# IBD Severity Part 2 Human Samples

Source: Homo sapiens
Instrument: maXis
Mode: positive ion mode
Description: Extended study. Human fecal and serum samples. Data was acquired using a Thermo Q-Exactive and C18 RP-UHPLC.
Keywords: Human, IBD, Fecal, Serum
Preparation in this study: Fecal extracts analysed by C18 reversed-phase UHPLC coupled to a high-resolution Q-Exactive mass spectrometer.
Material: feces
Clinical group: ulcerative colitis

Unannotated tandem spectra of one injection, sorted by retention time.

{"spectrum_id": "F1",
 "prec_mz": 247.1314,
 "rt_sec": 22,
 "peaks": {"118.086": 0.05,"116.069": 0.05,"116.016": 0.06,"110.975": 0.05,"102.053": 0.05,"100.021": 0.15,"86.096": 0.07,"84.080": 0.13,"84.044": 1.00,"72.080": 0.22,"70.064": 0.10}}

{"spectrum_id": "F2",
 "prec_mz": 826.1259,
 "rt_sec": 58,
 "peaks": {"623.033": 0.19,"622.029": 1.00,"206.099": 0.05,"205.098": 0.19,"188.070": 0.27}}

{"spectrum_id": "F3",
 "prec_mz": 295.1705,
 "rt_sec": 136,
 "peaks": {"174.028": 0.08,"138.079": 0.06,"137.079": 0.12,"136.076": 1.00,"129.101": 0.18,"123.091": 0.06,"120.079": 0.07,"120.054": 0.14,"119.048": 0.28,"118.067": 0.10,"107.048": 0.09,"91.054": 0.93,"85.082": 0.08,"84.959": 0.14,"84.080": 0.41,"84.045": 0.05,"83.063": 0.06,"70.065": 0.66}}

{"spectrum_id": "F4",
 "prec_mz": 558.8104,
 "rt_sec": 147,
 "peaks": {"556.299": 0.08,"556.243": 0.11,"550.794": 0.23,"549.792": 0.07,"469.229": 0.08,"465.740": 0.09,"465.241": 0.10,"452.250": 0.08,"244.129": 0.06,"243.155": 0.10,"242.151": 0.24,"216.132": 0.10,"172.118": 0.09,"171.111": 0.63,"144.122": 0.09,"143.118": 1.00,"132.102": 0.07,"129.109": 0.07}}

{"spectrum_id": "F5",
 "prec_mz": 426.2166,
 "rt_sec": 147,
 "peaks": {"328.107": 0.08,"266.120": 0.08,"265.118": 0.23,"245.171": 0.16,"245.078": 0.19,"244.165": 1.00,"237.115": 0.12,"226.155": 0.15,"217.081": 0.26,"181.062": 0.10,"157.058": 0.11,"147.113": 0.19,"136.077": 0.13,"130.084": 0.08,"110.071": 0.08,"88.039": 0.08,"84.080": 0.08,"84.043": 0.13}}

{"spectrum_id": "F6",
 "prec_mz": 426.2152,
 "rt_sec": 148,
 "peaks": {"346.124": 0.07,"343.238": 0.14,"265.118": 0.20,"245.170": 0.21,"245.074": 0.24,"244.166": 1.00,"237.124": 0.29,"217.082": 0.51,"199.071": 0.10,"181.062": 0.20,"147.113": 0.21,"136.076": 0.21,"130.086": 0.10,"129.102": 0.12,"102.055": 0.11,"88.038": 0.14,"84.081": 0.07,"70.064": 0.08}}

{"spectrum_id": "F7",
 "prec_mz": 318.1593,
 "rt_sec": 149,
 "peaks": {"286.155": 0.11,"276.167": 0.11,"244.168": 0.13,"217.080": 0.13,"201.115": 0.16,"199.069": 0.10,"181.061": 0.11,"173.127": 0.34,"157.060": 0.11,"130.106": 0.09,"129.102": 1.00,"120.081": 0.22,"116.072": 0.10,"102.091": 0.14,"88.039": 0.10,"86.096": 0.24,"84.081": 0.49,"84.044": 0.25}}

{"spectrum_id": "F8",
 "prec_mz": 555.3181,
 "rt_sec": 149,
 "peaks": {"427.217": 0.03,"383.232": 0.13,"372.117": 0.03,"341.179": 0.07,"270.144": 0.09,"252.136": 0.12,"216.142": 0.05,"215.139": 1.00,"169.096": 0.22,"141.102": 0.22,"116.069": 0.04,"115.086": 0.04,"70.066": 0.16}}

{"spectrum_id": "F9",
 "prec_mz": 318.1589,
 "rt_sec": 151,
 "peaks": {"286.158": 0.11,"276.168": 0.12,"244.166": 0.18,"217.082": 0.10,"201.113": 0.19,"181.062": 0.14,"173.129": 0.22,"157.061": 0.09,"139.053": 0.10,"136.040": 0.11,"129.102": 1.00,"120.081": 0.29,"116.070": 0.19,"102.055": 0.12,"88.039": 0.26,"86.096": 0.11,"84.081": 0.38,"70.066": 0.10}}

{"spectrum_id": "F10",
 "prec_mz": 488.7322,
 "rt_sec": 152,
 "peaks": {"488.732": 0.08,"458.238": 0.22,"343.212": 0.20,"276.134": 0.52,"272.172": 0.08,"255.146": 0.12,"229.156": 0.07,"229.119": 0.07,"219.111": 0.14,"215.140": 0.17,"191.118": 0.12,"187.109": 0.13,"177.103": 0.11,"175.123": 0.14,"141.101": 0.13,"121.083": 0.12,"120.081": 1.00,"70.066": 0.09}}

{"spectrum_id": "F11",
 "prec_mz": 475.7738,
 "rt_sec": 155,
 "peaks": {"426.234": 0.14,"405.735": 0.16,"405.234": 0.41,"404.731": 1.00,"400.219": 0.12,"356.709": 0.15,"356.207": 0.30,"346.696": 0.09,"346.194": 0.13,"298.139": 0.11,"240.135": 0.11,"216.142": 0.09,"215.139": 0.68,"169.097": 0.14,"141.102": 0.14,"129.103": 0.10,"115.086": 0.13,"70.065": 0.45}}

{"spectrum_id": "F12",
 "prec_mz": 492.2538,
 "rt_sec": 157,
 "peaks": {"472.276": 0.16,"373.208": 0.28,"276.156": 0.41,"265.119": 0.13,"259.131": 0.14,"245.080": 0.26,"237.123": 0.40,"230.115": 0.20,"226.153": 0.37,"217.082": 0.47,"181.057": 0.19,"136.077": 0.32,"129.102": 1.00,"120.081": 0.21,"119.081": 0.22,"102.054": 0.26,"84.081": 0.18,"70.065": 0.14}}

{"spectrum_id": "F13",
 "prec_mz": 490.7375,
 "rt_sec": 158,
 "peaks": {"472.274": 0.17,"374.210": 0.26,"373.207": 1.00,"346.127": 0.11,"328.112": 0.25,"276.157": 0.17,"265.121": 0.16,"245.077": 0.55,"237.121": 0.12,"227.156": 0.07,"226.154": 0.53,"217.083": 0.64,"199.072": 0.16,"181.060": 0.15,"136.076": 0.11,"129.101": 0.36,"102.055": 0.13,"70.065": 0.07}}

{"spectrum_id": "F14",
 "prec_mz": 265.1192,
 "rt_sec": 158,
 "peaks": {"207.961": 0.05,"121.084": 0.06,"120.080": 1.00,"117.075": 0.04,"103.054": 0.23,"99.989": 0.04,"84.081": 0.10,"70.066": 0.09}}

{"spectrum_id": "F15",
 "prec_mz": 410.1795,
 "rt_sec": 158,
 "peaks": {"357.252": 0.12,"240.132": 0.19,"229.154": 0.41,"202.124": 0.09,"201.124": 1.00,"183.114": 0.11,"182.083": 0.10,"165.056": 0.08,"156.100": 0.12,"136.078": 0.12,"132.102": 0.08,"131.994": 0.12,"129.102": 0.60,"129.068": 0.09,"102.053": 0.18,"86.096": 0.25,"84.045": 0.30,"70.065": 0.10}}

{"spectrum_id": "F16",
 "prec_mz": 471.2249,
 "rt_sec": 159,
 "peaks": {"345.103": 0.15,"325.188": 0.29,"274.160": 0.07,"273.155": 0.69,"257.134": 0.13,"256.128": 1.00,"244.090": 0.07,"231.062": 0.20,"230.151": 0.09,"212.137": 0.12,"212.102": 0.39,"203.066": 0.23,"185.056": 0.20,"159.077": 0.08,"129.104": 0.12,"102.056": 0.07,"86.095": 0.13,"70.065": 0.27}}

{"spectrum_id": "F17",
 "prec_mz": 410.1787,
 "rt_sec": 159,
 "peaks": {"357.253": 0.26,"323.139": 0.12,"295.157": 0.15,"288.049": 0.17,"240.131": 0.30,"229.155": 0.81,"215.050": 0.10,"201.122": 0.69,"181.061": 0.20,"165.055": 0.10,"136.075": 0.27,"130.107": 0.11,"129.102": 1.00,"102.054": 0.34,"84.080": 0.14,"84.044": 0.55,"74.006": 0.11,"70.064": 0.13}}

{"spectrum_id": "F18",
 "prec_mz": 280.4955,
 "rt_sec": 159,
 "peaks": {"253.094": 0.53,"236.067": 0.10,"225.098": 0.13,"213.114": 0.17,"204.045": 0.62,"197.162": 0.11,"190.062": 0.18,"186.033": 0.40,"156.011": 0.30,"129.103": 0.42,"124.086": 0.86,"110.070": 1.00,"108.043": 0.44,"92.050": 0.31,"86.096": 0.23,"84.080": 0.36,"84.045": 0.31,"72.079": 0.12}}

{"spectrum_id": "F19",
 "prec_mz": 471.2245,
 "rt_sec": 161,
 "peaks": {"345.103": 0.18,"325.188": 0.26,"273.157": 0.52,"257.133": 0.20,"256.129": 1.00,"244.092": 0.26,"231.061": 0.43,"230.151": 0.13,"215.142": 0.11,"212.102": 0.42,"203.066": 0.17,"185.057": 0.16,"167.083": 0.09,"159.078": 0.12,"129.104": 0.14,"88.039": 0.13,"86.096": 0.24,"70.064": 0.20}}

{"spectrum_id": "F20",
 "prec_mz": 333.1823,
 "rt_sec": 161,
 "peaks": {"294.181": 0.13,"277.155": 0.05,"258.144": 0.09,"240.134": 0.24,"222.123": 0.06,"215.139": 0.07,"197.127": 0.32,"169.138": 0.05,"166.086": 0.04,"139.087": 0.04,"130.107": 0.07,"129.102": 1.00,"129.066": 0.25,"120.081": 0.19,"102.055": 0.11,"86.097": 0.23,"84.080": 0.26,"84.044": 0.16}}

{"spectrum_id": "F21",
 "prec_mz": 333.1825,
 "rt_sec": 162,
 "peaks": {"240.135": 0.27,"222.125": 0.06,"215.140": 0.10,"197.129": 0.35,"195.110": 0.08,"139.088": 0.06,"136.076": 0.11,"130.092": 0.07,"129.102": 1.00,"129.065": 0.14,"120.083": 0.27,"112.087": 0.06,"102.054": 0.15,"91.052": 0.08,"86.096": 0.41,"84.080": 0.22,"84.044": 0.21,"70.064": 0.08}}

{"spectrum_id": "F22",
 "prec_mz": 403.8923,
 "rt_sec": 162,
 "peaks": {"380.195": 0.25,"352.199": 0.20,"351.220": 0.18,"350.220": 0.81,"290.165": 0.17,"251.150": 0.34,"240.136": 0.21,"237.135": 1.00,"223.156": 0.29,"220.108": 0.33,"209.139": 0.37,"166.061": 0.53,"129.102": 0.82,"110.071": 0.44,"102.055": 0.21,"84.080": 0.37,"72.080": 0.39,"70.065": 0.55}}

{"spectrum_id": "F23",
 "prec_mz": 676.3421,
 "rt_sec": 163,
 "peaks": {"521.766": 0.15,"521.266": 0.43,"508.268": 0.12,"507.767": 0.41,"507.267": 0.94,"498.754": 0.13,"465.727": 0.16,"465.224": 0.47,"464.722": 1.00,"456.210": 0.26,"442.224": 0.14,"416.194": 0.28,"231.098": 0.46,"217.083": 0.12,"203.102": 0.32,"129.102": 0.15,"106.050": 0.40,"70.065": 0.15}}

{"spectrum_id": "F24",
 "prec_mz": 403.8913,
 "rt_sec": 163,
 "peaks": {"380.195": 0.21,"352.203": 0.17,"350.218": 0.42,"251.150": 0.18,"240.135": 0.28,"238.140": 0.17,"237.135": 1.00,"220.107": 0.26,"212.140": 0.14,"209.140": 0.22,"166.061": 0.35,"129.102": 0.56,"110.071": 0.48,"102.055": 0.14,"86.095": 0.21,"84.082": 0.19,"72.080": 0.15,"70.065": 0.28}}

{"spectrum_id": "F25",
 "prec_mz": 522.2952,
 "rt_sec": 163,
 "peaks": {"499.248": 0.16,"461.268": 0.13,"416.715": 0.15,"416.218": 0.24,"412.219": 0.15,"373.200": 0.32,"372.697": 0.73,"371.162": 0.22,"300.196": 0.27,"244.127": 0.17,"213.159": 0.92,"201.122": 0.14,"185.165": 1.00,"185.093": 0.19,"157.101": 0.12,"118.086": 0.14,"86.097": 0.21,"72.080": 0.25}}

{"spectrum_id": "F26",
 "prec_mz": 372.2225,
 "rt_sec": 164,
 "peaks": {"297.988": 0.08,"297.155": 0.12,"279.147": 0.07,"229.157": 0.36,"201.125": 0.13,"195.035": 0.07,"189.089": 0.07,"186.124": 0.26,"173.128": 1.00,"159.113": 0.07,"132.102": 0.07,"130.107": 0.12,"129.103": 0.43,"120.080": 0.09,"86.096": 0.42,"84.079": 0.08,"84.043": 0.08,"70.065": 0.09}}

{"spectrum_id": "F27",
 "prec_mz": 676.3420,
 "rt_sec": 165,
 "peaks": {"521.263": 0.28,"507.767": 0.32,"507.266": 0.99,"465.725": 0.34,"465.226": 0.48,"464.720": 1.00,"456.711": 0.33,"456.211": 0.52,"451.229": 0.28,"416.195": 0.40,"231.096": 0.45,"217.083": 0.21,"203.104": 0.30,"187.070": 0.23,"183.149": 0.21,"106.049": 0.69,"84.080": 0.24,"70.066": 0.34}}

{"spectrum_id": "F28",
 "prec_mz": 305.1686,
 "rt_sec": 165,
 "peaks": {"303.145": 0.05,"277.154": 0.05,"259.109": 0.05,"244.126": 0.08,"229.137": 0.07,"226.119": 0.20,"209.091": 0.16,"192.994": 0.16,"184.109": 0.09,"173.128": 0.48,"157.096": 0.07,"139.087": 0.06,"129.102": 1.00,"128.106": 0.07,"120.083": 0.06,"86.095": 0.23,"84.081": 0.24,"72.082": 0.05}}

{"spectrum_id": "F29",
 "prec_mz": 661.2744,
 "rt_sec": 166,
 "peaks": {"501.185": 0.36,"474.193": 0.10,"473.185": 0.22,"389.099": 0.09,"388.097": 1.00,"360.106": 0.09,"342.091": 0.15,"324.082": 0.12,"273.071": 0.67,"232.066": 0.09,"231.060": 0.71,"203.065": 0.20,"199.108": 0.09,"161.093": 0.13,"158.045": 0.36,"130.051": 0.14,"88.039": 0.19,"86.096": 0.50}}

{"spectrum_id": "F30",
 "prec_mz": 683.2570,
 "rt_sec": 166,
 "peaks": {"683.249": 1.00,"681.301": 0.04,"613.213": 0.08,"612.212": 0.17,"527.216": 0.05,"526.212": 0.15,"455.178": 0.06,"411.188": 0.04,"410.085": 0.05,"345.187": 0.04,"338.101": 0.04,"297.156": 0.04,"296.158": 0.14,"253.043": 0.04,"230.115": 0.07,"136.076": 0.05,"129.103": 0.06,"86.099": 0.04}}

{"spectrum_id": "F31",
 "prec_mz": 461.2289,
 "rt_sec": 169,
 "peaks": {"247.125": 0.07,"215.105": 0.15,"212.093": 0.08,"201.123": 0.32,"188.113": 0.12,"187.109": 1.00,"169.098": 0.09,"142.086": 0.20,"132.101": 0.14,"129.103": 0.41,"127.087": 0.09,"120.079": 0.07,"118.084": 0.07,"87.056": 0.07,"86.094": 0.18,"84.081": 0.11,"84.044": 0.13,"70.066": 0.19}}

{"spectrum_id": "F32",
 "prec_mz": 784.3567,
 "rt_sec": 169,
 "peaks": {"767.322": 0.12,"670.288": 0.31,"669.286": 1.00,"653.249": 0.11,"652.257": 0.39,"651.290": 0.10,"641.294": 0.17,"635.237": 0.12,"624.264": 0.16,"557.199": 0.10,"556.198": 0.21,"539.180": 0.18,"538.199": 0.11,"440.248": 0.34,"345.105": 0.22,"325.186": 0.42,"212.100": 0.29,"184.110": 0.11}}

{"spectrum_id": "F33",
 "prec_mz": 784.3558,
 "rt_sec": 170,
 "peaks": {"670.286": 0.54,"669.284": 1.00,"653.263": 0.17,"652.258": 0.50,"641.284": 0.18,"624.259": 0.19,"557.204": 0.19,"556.199": 0.60,"539.171": 0.25,"538.185": 0.17,"511.178": 0.15,"440.246": 0.46,"423.224": 0.19,"345.104": 0.37,"326.150": 0.19,"325.188": 0.59,"229.130": 0.19,"212.102": 0.58}}

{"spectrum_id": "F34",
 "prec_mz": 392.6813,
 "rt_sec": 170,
 "peaks": {"345.102": 0.09,"325.183": 0.12,"292.092": 0.13,"280.165": 0.12,"231.062": 0.15,"213.108": 0.11,"212.104": 0.79,"203.066": 0.18,"185.058": 0.22,"184.107": 0.10,"167.084": 0.15,"129.101": 0.12,"116.070": 1.00,"115.088": 0.17,"87.055": 0.15,"86.096": 0.40,"84.082": 0.11,"70.064": 0.31}}

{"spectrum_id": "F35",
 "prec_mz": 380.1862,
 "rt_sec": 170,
 "peaks": {"235.108": 0.24,"218.084": 0.08,"190.086": 0.09,"175.086": 0.26,"172.075": 0.13,"144.079": 0.12,"130.065": 0.35,"129.100": 0.14,"121.084": 0.07,"120.080": 1.00,"118.086": 0.07,"116.069": 0.08,"110.072": 0.14,"91.053": 0.07,"84.079": 0.14,"72.081": 0.07,"71.070": 0.07,"70.065": 0.08}}

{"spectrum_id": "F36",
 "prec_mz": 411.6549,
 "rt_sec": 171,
 "peaks": {"411.657": 0.24,"354.139": 0.23,"288.108": 0.11,"279.097": 0.08,"267.116": 0.26,"252.102": 0.28,"251.102": 1.00,"249.066": 0.08,"206.081": 0.10,"191.079": 0.08,"187.108": 0.12,"136.075": 0.56,"129.101": 0.11,"120.081": 0.23,"116.074": 0.10,"115.091": 0.10,"86.097": 0.22,"70.065": 0.20}}

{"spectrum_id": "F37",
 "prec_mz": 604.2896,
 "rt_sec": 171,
 "peaks": {"590.300": 0.14,"487.201": 0.09,"446.219": 0.07,"415.248": 0.07,"358.161": 0.19,"340.151": 0.09,"259.094": 0.14,"254.152": 0.07,"242.083": 0.07,"231.099": 0.08,"230.120": 0.17,"229.118": 0.77,"202.127": 0.20,"201.124": 1.00,"156.075": 0.07,"136.079": 0.10,"118.084": 0.25,"86.096": 0.22}}

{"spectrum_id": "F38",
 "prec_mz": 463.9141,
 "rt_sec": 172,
 "peaks": {"454.241": 0.28,"424.145": 0.11,"396.155": 0.14,"356.146": 0.11,"354.174": 0.23,"267.109": 0.27,"249.105": 0.15,"244.092": 0.16,"227.103": 0.14,"216.101": 0.18,"215.139": 1.00,"187.106": 0.12,"129.103": 0.12,"120.081": 0.12,"110.071": 0.58,"87.055": 0.17,"72.082": 0.13,"70.065": 0.53}}

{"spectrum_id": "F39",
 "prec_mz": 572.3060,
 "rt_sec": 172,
 "peaks": {"570.344": 0.29,"543.282": 0.33,"507.765": 0.60,"507.273": 0.86,"465.232": 0.63,"464.717": 1.00,"456.709": 0.66,"456.216": 0.55,"447.202": 0.55,"442.229": 0.70,"416.198": 0.36,"337.687": 0.38,"231.094": 0.38,"203.103": 0.87,"171.110": 0.39,"115.087": 0.32,"74.059": 0.32,"70.064": 0.63}}

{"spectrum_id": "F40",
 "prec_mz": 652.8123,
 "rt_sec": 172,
 "peaks": {"652.805": 1.00,"649.389": 0.02,"643.799": 0.02,"638.875": 0.02,"588.283": 0.02,"544.207": 0.04,"531.275": 0.02,"483.201": 0.02,"374.181": 0.02,"373.175": 0.02,"342.139": 0.02,"276.154": 0.03,"244.128": 0.09,"227.066": 0.03,"226.113": 0.03,"147.113": 0.05,"129.102": 0.16,"86.096": 0.03}}

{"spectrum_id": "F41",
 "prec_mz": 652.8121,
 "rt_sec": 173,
 "peaks": {"652.807": 1.00,"643.801": 0.03,"585.242": 0.03,"544.213": 0.05,"531.256": 0.05,"390.242": 0.04,"389.242": 0.04,"373.167": 0.03,"355.161": 0.05,"276.157": 0.06,"245.131": 0.02,"244.129": 0.12,"240.129": 0.03,"226.119": 0.08,"147.111": 0.06,"129.103": 0.29,"102.055": 0.02,"86.096": 0.06}}

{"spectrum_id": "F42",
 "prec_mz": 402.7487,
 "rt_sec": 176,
 "peaks": {"255.146": 0.08,"230.160": 0.07,"226.117": 0.07,"216.137": 0.23,"201.123": 0.15,"186.124": 0.07,"185.164": 0.08,"173.127": 1.00,"169.094": 0.07,"159.077": 0.11,"132.102": 0.08,"130.106": 0.07,"129.102": 0.50,"128.109": 0.07,"120.081": 0.08,"110.070": 0.06,"86.097": 0.24,"84.081": 0.11}}

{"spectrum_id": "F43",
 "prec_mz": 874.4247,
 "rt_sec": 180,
 "peaks": {"839.396": 0.04,"838.392": 0.09,"758.330": 0.05,"757.328": 0.10,"739.334": 0.05,"614.277": 0.09,"553.259": 0.09,"502.252": 0.07,"474.224": 0.08,"456.205": 0.10,"438.196": 0.06,"403.213": 0.04,"402.206": 0.30,"401.201": 1.00,"385.196": 0.04,"342.165": 0.07,"284.122": 0.05,"213.086": 0.08}}

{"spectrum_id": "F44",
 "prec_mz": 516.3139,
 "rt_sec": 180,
 "peaks": {"514.246": 0.06,"350.172": 0.13,"339.203": 0.05,"300.192": 0.04,"279.134": 1.00,"246.144": 0.05,"239.111": 0.07,"203.102": 0.15,"201.126": 0.09,"185.165": 0.05,"173.129": 0.17,"171.113": 0.15,"169.101": 0.04,"147.077": 0.13,"143.117": 0.06,"141.103": 0.04,"110.070": 0.04,"70.064": 0.05}}

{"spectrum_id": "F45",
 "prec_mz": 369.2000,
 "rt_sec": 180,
 "peaks": {"359.174": 0.07,"301.155": 0.14,"274.103": 0.10,"244.127": 0.15,"227.103": 0.07,"223.108": 0.17,"185.125": 0.06,"177.099": 0.13,"176.091": 0.06,"167.090": 0.15,"166.085": 0.68,"136.074": 0.06,"129.101": 0.17,"121.086": 0.07,"120.080": 1.00,"111.091": 0.06,"86.096": 0.18,"84.080": 0.42}}

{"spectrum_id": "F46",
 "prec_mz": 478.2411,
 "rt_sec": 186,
 "peaks": {"441.241": 0.14,"244.131": 0.21,"240.134": 0.19,"234.147": 0.17,"226.121": 0.35,"215.139": 0.46,"213.087": 0.32,"201.088": 0.21,"173.091": 0.17,"147.112": 0.19,"130.088": 0.15,"130.048": 0.17,"129.102": 1.00,"104.052": 0.16,"102.055": 0.50,"86.096": 0.20,"84.080": 0.50,"70.066": 0.19}}

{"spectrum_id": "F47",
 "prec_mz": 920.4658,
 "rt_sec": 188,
 "peaks": {"920.459": 1.00,"813.905": 0.05,"802.221": 0.04,"743.445": 0.04,"695.379": 0.05,"694.377": 0.04,"670.294": 0.04,"644.005": 0.07,"432.184": 0.04,"431.176": 0.07,"413.174": 0.07,"215.138": 0.05}}

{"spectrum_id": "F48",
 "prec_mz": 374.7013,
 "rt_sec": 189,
 "peaks": {"357.250": 0.09,"286.155": 0.08,"276.174": 0.09,"230.159": 0.16,"229.155": 1.00,"217.082": 0.46,"199.070": 0.13,"181.060": 0.35,"157.061": 0.11,"136.040": 0.08,"129.102": 0.67,"120.080": 0.21,"102.055": 0.19,"88.039": 0.14,"86.096": 0.11,"84.081": 0.19,"84.043": 0.08,"70.066": 0.17}}

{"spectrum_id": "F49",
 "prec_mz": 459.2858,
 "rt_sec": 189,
 "peaks": {"321.112": 0.18,"318.117": 0.24,"317.111": 0.92,"304.081": 0.33,"300.105": 0.27,"299.104": 1.00,"286.070": 0.42,"229.116": 0.47,"215.139": 0.57,"201.122": 0.97,"197.128": 0.31,"138.091": 0.54,"129.102": 0.71,"102.055": 0.37,"86.097": 0.64,"84.081": 0.18,"72.081": 0.50,"70.065": 0.29}}

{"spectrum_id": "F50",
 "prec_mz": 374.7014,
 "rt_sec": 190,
 "peaks": {"357.249": 0.14,"276.172": 0.10,"230.158": 0.13,"229.154": 1.00,"217.082": 0.46,"199.071": 0.09,"181.060": 0.25,"172.060": 0.09,"157.059": 0.10,"154.049": 0.07,"129.102": 0.73,"120.080": 0.25,"102.056": 0.12,"88.039": 0.18,"86.096": 0.07,"84.081": 0.08,"84.044": 0.15,"70.065": 0.28}}

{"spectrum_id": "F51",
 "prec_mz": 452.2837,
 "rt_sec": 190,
 "peaks": {"452.283": 0.03,"372.258": 0.03,"372.222": 0.04,"254.154": 0.03,"216.135": 0.09,"201.122": 0.28,"187.108": 0.03,"174.129": 0.06,"173.128": 1.00,"129.102": 0.15,"120.081": 0.05,"118.086": 0.05,"86.097": 0.19,"84.079": 0.06}}

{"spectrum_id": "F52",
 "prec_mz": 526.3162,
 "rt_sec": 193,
 "peaks": {"524.204": 0.06,"523.791": 0.06,"456.237": 0.06,"399.255": 0.05,"357.184": 0.05,"249.127": 0.05,"229.154": 0.13,"229.123": 0.10,"188.113": 0.09,"187.107": 1.00,"187.072": 0.05,"136.075": 0.11,"129.102": 0.08,"110.072": 0.08,"104.053": 0.07,"102.056": 0.06,"86.097": 0.11,"70.065": 0.13}}

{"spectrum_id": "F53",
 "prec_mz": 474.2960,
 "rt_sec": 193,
 "peaks": {"317.114": 0.15,"299.105": 0.16,"272.158": 0.15,"231.098": 0.06,"215.145": 0.07,"202.130": 0.06,"201.123": 0.70,"174.132": 0.16,"173.129": 1.00,"157.134": 0.15,"143.079": 0.12,"132.101": 0.15,"115.085": 0.18,"110.072": 0.10,"86.097": 0.23,"72.083": 0.06,"70.065": 0.07,"60.044": 0.06}}

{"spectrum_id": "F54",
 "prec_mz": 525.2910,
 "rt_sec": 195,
 "peaks": {"525.291": 1.00,"345.193": 0.06,"263.140": 0.09,"260.104": 0.10,"243.135": 0.10,"229.155": 0.12,"228.134": 0.07,"203.090": 0.07,"187.109": 0.16,"169.129": 0.07,"157.129": 0.08,"150.059": 0.08,"129.103": 0.07,"120.080": 0.20,"110.070": 0.11,"102.055": 0.06,"86.096": 0.17,"84.081": 0.10}}

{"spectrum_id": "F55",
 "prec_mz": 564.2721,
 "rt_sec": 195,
 "peaks": {"521.280": 0.29,"520.277": 1.00,"509.185": 0.11,"491.177": 0.15,"423.226": 0.13,"355.200": 0.18,"346.125": 0.36,"328.115": 0.25,"277.118": 0.09,"265.119": 0.14,"245.077": 0.60,"237.123": 0.20,"226.156": 0.41,"217.082": 0.59,"181.060": 0.10,"166.087": 0.12,"136.076": 0.10,"129.102": 0.20}}

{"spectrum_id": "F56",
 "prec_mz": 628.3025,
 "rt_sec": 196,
 "peaks": {"628.297": 0.18,"619.294": 0.27,"608.253": 0.19,"509.186": 0.46,"506.260": 0.19,"502.266": 0.25,"491.177": 0.52,"364.191": 0.21,"346.126": 0.75,"328.115": 0.61,"265.116": 0.37,"246.080": 0.18,"245.077": 1.00,"237.126": 0.25,"226.155": 0.36,"217.083": 0.77,"147.077": 0.47,"136.075": 0.25}}

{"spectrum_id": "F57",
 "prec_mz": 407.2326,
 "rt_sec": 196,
 "peaks": {"254.163": 0.07,"253.148": 0.07,"249.123": 0.15,"196.148": 0.16,"166.086": 0.11,"159.092": 0.09,"157.132": 0.12,"143.118": 0.14,"132.099": 0.07,"132.083": 0.08,"129.101": 0.19,"121.084": 0.14,"120.081": 1.00,"110.071": 0.25,"103.054": 0.12,"86.096": 0.21,"84.080": 0.07,"70.064": 0.23}}

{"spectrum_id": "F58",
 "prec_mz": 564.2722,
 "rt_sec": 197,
 "peaks": {"555.260": 0.13,"521.281": 0.35,"520.279": 1.00,"509.184": 0.11,"491.175": 0.14,"423.226": 0.14,"355.199": 0.19,"346.123": 0.31,"328.115": 0.37,"277.118": 0.11,"265.118": 0.17,"245.078": 0.55,"237.123": 0.23,"226.155": 0.49,"217.082": 0.46,"181.062": 0.10,"136.077": 0.09,"129.102": 0.16}}

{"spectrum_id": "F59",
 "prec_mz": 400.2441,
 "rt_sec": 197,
 "peaks": {"393.242": 0.25,"392.742": 0.18,"349.229": 0.14,"272.173": 0.22,"255.146": 0.22,"229.157": 0.21,"217.131": 0.13,"185.094": 0.23,"173.126": 0.14,"171.111": 0.23,"167.082": 0.21,"157.100": 0.24,"143.118": 0.73,"120.081": 1.00,"112.085": 0.13,"73.084": 0.13,"72.081": 0.29,"70.064": 0.29}}

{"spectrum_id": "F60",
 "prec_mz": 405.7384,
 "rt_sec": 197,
 "peaks": {"249.125": 0.23,"231.111": 0.31,"215.138": 0.16,"201.123": 0.15,"186.090": 0.11,"185.091": 0.13,"173.129": 0.34,"166.090": 0.10,"157.097": 0.10,"143.117": 0.41,"132.100": 0.10,"129.102": 0.19,"120.081": 1.00,"101.071": 0.13,"86.096": 0.18,"84.045": 0.14,"72.080": 0.24,"70.065": 0.19}}
